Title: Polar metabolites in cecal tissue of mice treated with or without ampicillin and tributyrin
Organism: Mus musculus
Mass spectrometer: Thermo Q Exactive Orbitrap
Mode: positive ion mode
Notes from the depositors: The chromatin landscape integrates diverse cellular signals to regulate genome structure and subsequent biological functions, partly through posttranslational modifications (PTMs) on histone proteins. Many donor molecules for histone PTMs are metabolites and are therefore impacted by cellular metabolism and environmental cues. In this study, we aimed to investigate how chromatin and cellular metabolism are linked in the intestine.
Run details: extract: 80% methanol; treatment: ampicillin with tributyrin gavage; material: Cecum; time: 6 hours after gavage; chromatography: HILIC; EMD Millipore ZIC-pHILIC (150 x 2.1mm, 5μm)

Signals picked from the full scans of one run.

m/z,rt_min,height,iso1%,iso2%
117.066,12.33,1.5e6,-,-
139.050,12.36,4.0e6,-,-
160.076,12.40,2.3e7,11,-
177.102,12.40,1.7e7,10,-
175.108,12.46,4.8e6,8,-
184.060,12.46,1.0e6,8,-
188.103,12.49,1.4e6,8,-
170.092,12.56,3.2e6,7,-
59.061,12.59,1.6e6,3,-
127.050,12.66,1.7e6,5,-
234.077,12.72,1.3e6,-,-
174.087,12.75,1.6e6,-,-
276.191,12.85,1.7e6,12,-
280.092,12.88,9.7e6,8,1
296.066,12.88,6.8e6,8,7
446.159,12.92,1.1e6,17,4
537.195,12.95,1.3e7,18,4
553.168,12.95,5.5e6,18,8
526.197,12.95,3.1e6,54,-
258.110,12.98,3.0e8,9,1
262.103,12.98,4.7e6,21,-
284.106,12.98,3.2e6,10,-
362.084,12.98,1.4e6,-,-
261.605,12.98,1.2e6,-,-
283.110,12.98,8.5e5,-,-
794.296,12.98,4.4e6,27,7
654.748,12.98,1.9e6,63,-
810.270,12.98,9.7e5,28,15
104.107,13.01,4.1e6,-,-
125.000,13.01,1.0e6,-,-
86.096,13.01,7.7e5,-,-
515.213,13.01,3.4e7,17,4
772.315,13.01,1.3e6,31,9
523.198,13.01,1.3e6,19,4
646.282,13.04,2.6e6,23,6
668.264,13.04,1.3e6,24,4
389.179,13.07,8.8e6,14,-
87.079,13.07,9.0e5,-,-
132.027,13.10,1.2e6,-,-
72.977,13.13,2.8e6,-,-
520.249,13.13,9.2e5,18,4
230.096,13.16,1.9e6,-,-
87.079,13.16,9.6e5,-,-
651.318,13.17,9.5e5,26,6
134.081,13.19,6.1e6,-,-
263.146,13.22,2.4e7,9,-
72.978,13.22,2.4e6,-,-
132.126,13.22,1.2e6,-,-
132.027,13.22,9.6e5,-,-
525.285,13.23,9.0e5,18,4
132.077,13.25,1.6e9,4,-
133.074,13.25,1.8e7,4,-
72.055,13.25,1.4e6,-,-
154.059,13.29,1.6e6,-,-
170.033,13.32,1.2e6,-,-
217.129,13.35,9.8e5,-,-
129.066,13.41,1.9e6,-,-
90.055,13.44,9.3e7,4,-
94.062,13.44,1.1e6,-,-
168.077,13.48,2.0e6,-,-
120.065,13.51,4.5e7,4,1
102.055,13.51,6.7e6,5,-
74.060,13.51,3.7e6,4,-
125.076,13.51,1.8e6,-,-
190.107,13.51,1.7e6,-,-
379.121,13.51,8.7e5,13,-
146.092,13.60,9.1e6,5,-
189.123,13.60,1.1e6,9,-
178.058,13.64,7.7e5,-,-
120.102,13.67,2.0e6,-,-
156.077,13.70,1.0e8,6,-
165.088,13.70,9.1e6,-,-
349.117,13.70,6.6e6,14,5
110.071,13.70,6.2e6,5,-
157.074,13.70,1.1e6,9,-
247.058,13.73,1.8e6,6,-
239.139,13.73,8.2e5,19,-
110.027,13.76,6.2e6,2,4
174.076,13.76,2.0e6,8,-
304.150,13.79,2.0e6,12,-
238.092,13.83,1.1e6,7,-
360.150,13.83,1.0e6,16,-
322.106,13.86,1.4e6,12,4
104.070,13.92,2.4e7,4,1
87.044,13.92,4.3e6,5,-
86.060,13.92,4.2e6,7,-
252.108,13.95,2.1e6,9,-
234.097,13.95,1.3e6,-,-
143.048,13.98,1.6e6,-,-
206.152,13.98,8.0e5,-,-
225.123,14.02,2.2e6,12,-
72.978,14.05,1.4e6,-,-
147.076,14.11,4.4e8,6,1
130.050,14.11,1.3e8,5,1
126.022,14.11,1.3e8,2,4
84.044,14.11,1.7e7,5,-
101.071,14.11,7.4e6,6,-
251.036,14.11,5.1e6,4,9
167.048,14.11,3.8e6,6,6
148.073,14.11,3.2e6,-,-
143.048,14.11,2.2e6,-,-
176.092,14.11,2.0e6,-,-
127.021,14.11,1.1e6,-,-
501.066,14.12,8.7e5,12,16
171.076,14.14,4.3e6,8,-
108.011,14.14,1.1e6,-,-
290.134,14.17,1.5e6,15,-
72.979,14.20,1.2e6,-,-
120.102,14.30,1.7e6,-,-
62.060,14.33,9.1e6,3,-
118.061,14.33,8.3e6,3,-
170.058,14.33,9.1e5,-,-
309.129,14.33,9.0e5,12,-
133.061,14.46,1.7e7,4,1
76.039,14.46,6.6e6,2,1
87.055,14.46,1.5e6,3,4
155.043,14.46,1.1e6,-,-
266.123,14.49,7.5e6,10,2
228.098,14.49,8.9e5,10,-
86.060,14.62,9.9e5,4,-
144.618,14.65,8.6e5,-,-
332.562,14.68,3.4e6,23,-
136.062,14.68,8.8e5,-,-
664.116,14.69,1.6e7,26,11
542.068,14.69,7.9e5,18,4
106.050,14.71,1.6e7,3,1
216.063,14.71,1.1e7,5,1
123.055,14.71,4.6e6,7,-
88.039,14.71,1.2e6,4,-
295.113,14.74,4.1e6,11,2
60.044,14.74,1.5e6,-,-
113.071,14.74,1.1e6,-,-
559.158,14.75,1.4e6,21,5
605.287,14.75,1.0e6,64,-
176.103,14.77,5.5e7,7,1
159.076,14.77,1.6e7,7,1
348.070,14.77,9.5e6,12,2
439.142,14.83,8.2e5,20,4
399.144,14.87,3.3e6,16,1
266.160,14.96,2.5e6,-,-
346.047,14.96,8.6e5,13,11
308.091,14.99,6.7e7,11,4
330.073,14.99,1.3e6,11,-
179.048,14.99,8.8e5,7,5
615.175,15.00,1.5e6,25,10
519.179,15.00,1.0e6,21,8
491.157,15.10,1.0e6,18,3
58.065,15.15,1.1e6,-,-
367.139,15.19,2.8e6,13,-
184.073,15.22,2.2e8,5,1
288.075,15.22,1.2e6,-,-
151.625,15.25,9.3e7,16,-
262.051,15.25,1.4e6,-,-
302.244,15.25,8.6e5,23,-
152.124,15.28,1.1e6,12,-
72.979,15.28,9.6e5,-,-
171.076,15.31,8.2e5,-,-
148.060,15.34,2.3e8,6,1
130.050,15.34,3.0e7,5,1
84.044,15.34,1.2e7,4,-
102.055,15.34,1.2e7,4,-
260.197,15.34,3.8e6,15,-
154.074,15.34,1.4e6,-,-
149.058,15.34,8.8e5,-,-
190.071,15.34,8.5e5,-,-
132.113,15.47,9.2e5,7,-
652.229,15.47,3.2e6,27,7
144.618,15.50,1.3e6,-,-
88.039,15.53,7.9e5,-,-
162.076,15.56,7.4e6,7,1
522.203,15.57,4.9e6,20,5
310.113,15.59,1.8e6,12,-
527.158,15.60,1.0e7,20,5
543.132,15.60,4.9e6,21,9
134.045,15.62,1.3e7,5,1
245.113,15.62,1.8e6,11,-
147.076,15.62,1.5e6,-,-
194.084,15.62,8.7e5,-,-
638.213,15.63,1.9e6,25,7
88.039,15.65,2.2e6,4,-
489.114,15.66,4.6e6,17,3
689.211,15.78,1.2e6,27,8
276.119,15.81,5.0e6,10,2
173.021,15.84,2.5e6,3,-
205.082,15.87,2.1e6,8,-
231.097,15.91,9.6e5,10,-
560.079,15.91,1.3e6,18,4
233.149,15.97,1.6e6,9,-
203.150,16.00,4.8e6,8,-
428.037,16.00,7.7e5,10,-
191.066,16.04,8.3e5,9,-
634.115,16.14,1.8e6,15,4
212.043,16.16,3.9e7,4,1
423.079,16.16,3.6e6,8,2
608.089,16.17,1.1e6,19,6
132.077,16.19,8.1e6,4,-
179.128,16.19,1.7e6,19,-
357.249,16.19,1.3e6,18,-
90.055,16.19,8.8e5,4,-
175.144,16.22,3.6e6,9,-
